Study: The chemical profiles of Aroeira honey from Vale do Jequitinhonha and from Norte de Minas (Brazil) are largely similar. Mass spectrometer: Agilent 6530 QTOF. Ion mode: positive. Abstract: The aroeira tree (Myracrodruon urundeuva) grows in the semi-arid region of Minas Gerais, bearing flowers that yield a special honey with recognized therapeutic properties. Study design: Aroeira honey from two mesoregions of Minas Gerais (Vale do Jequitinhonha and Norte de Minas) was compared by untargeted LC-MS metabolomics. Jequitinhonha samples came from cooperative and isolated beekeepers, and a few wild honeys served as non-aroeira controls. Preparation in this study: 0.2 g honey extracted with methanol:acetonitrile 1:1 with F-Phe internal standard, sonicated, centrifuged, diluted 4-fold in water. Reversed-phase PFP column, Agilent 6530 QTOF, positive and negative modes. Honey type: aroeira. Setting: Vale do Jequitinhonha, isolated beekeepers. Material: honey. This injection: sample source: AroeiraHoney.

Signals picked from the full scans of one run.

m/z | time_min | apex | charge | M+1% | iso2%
382.147 | 9.26 | 1.4e3 | - | - | -
174.054 | 9.26 | 1.1e3 | - | - | -
289.163 | 9.27 | 2.8e3 | - | - | -
287.105 | 9.27 | 2.2e3 | - | - | -
267.114 | 9.27 | 2.0e3 | - | - | -
170.998 | 9.27 | 1.6e3 | - | - | -
411.161 | 9.28 | 3.7e3 | 1 | 23 | -
319.172 | 9.28 | 2.5e3 | 1 | 33 | -
255.109 | 9.28 | 1.5e3 | - | - | -
169.076 | 9.29 | 4.3e3 | - | - | -
271.087 | 9.29 | 2.9e3 | - | - | -
336.109 | 9.29 | 2.4e3 | - | - | -
193.143 | 9.29 | 1.1e3 | - | - | -
245.081 | 9.30 | 1.4e3 | - | - | -
345.146 | 9.30 | 3.3e3 | - | - | -
113.060 | 9.30 | 1.1e3 | - | - | -
149.058 | 9.31 | 2.0e3 | - | - | -
349.099 | 9.31 | 1.7e3 | - | - | -
357.145 | 9.32 | 1.5e3 | - | - | -
207.033 | 9.32 | 1.3e3 | - | - | -
275.139 | 9.34 | 2.5e3 | - | - | -
123.097 | 9.34 | 2.0e3 | - | - | -
217.102 | 9.34 | 1.8e3 | - | - | -
367.071 | 9.34 | 1.2e3 | - | - | -
358.150 | 9.34 | 1.1e3 | - | - | -
405.123 | 9.34 | 1.1e3 | - | - | -
286.202 | 9.35 | 2.6e3 | - | - | -
217.098 | 9.35 | 2.2e3 | - | - | -
399.125 | 9.35 | 2.1e3 | - | - | -
389.175 | 9.35 | 1.4e3 | - | - | -
156.080 | 9.35 | 1.2e3 | - | - | -
249.024 | 9.36 | 3.9e3 | - | - | -
337.091 | 9.36 | 2.2e3 | - | - | -
483.145 | 9.36 | 2.0e3 | - | - | -
351.135 | 9.36 | 1.8e3 | - | - | -
188.071 | 9.36 | 1.6e3 | - | - | -
148.992 | 9.36 | 1.5e3 | - | - | -
365.102 | 9.36 | 1.4e3 | - | - | -
239.080 | 9.36 | 1.2e3 | - | - | -
427.038 | 9.36 | 3.5e3 | - | - | -
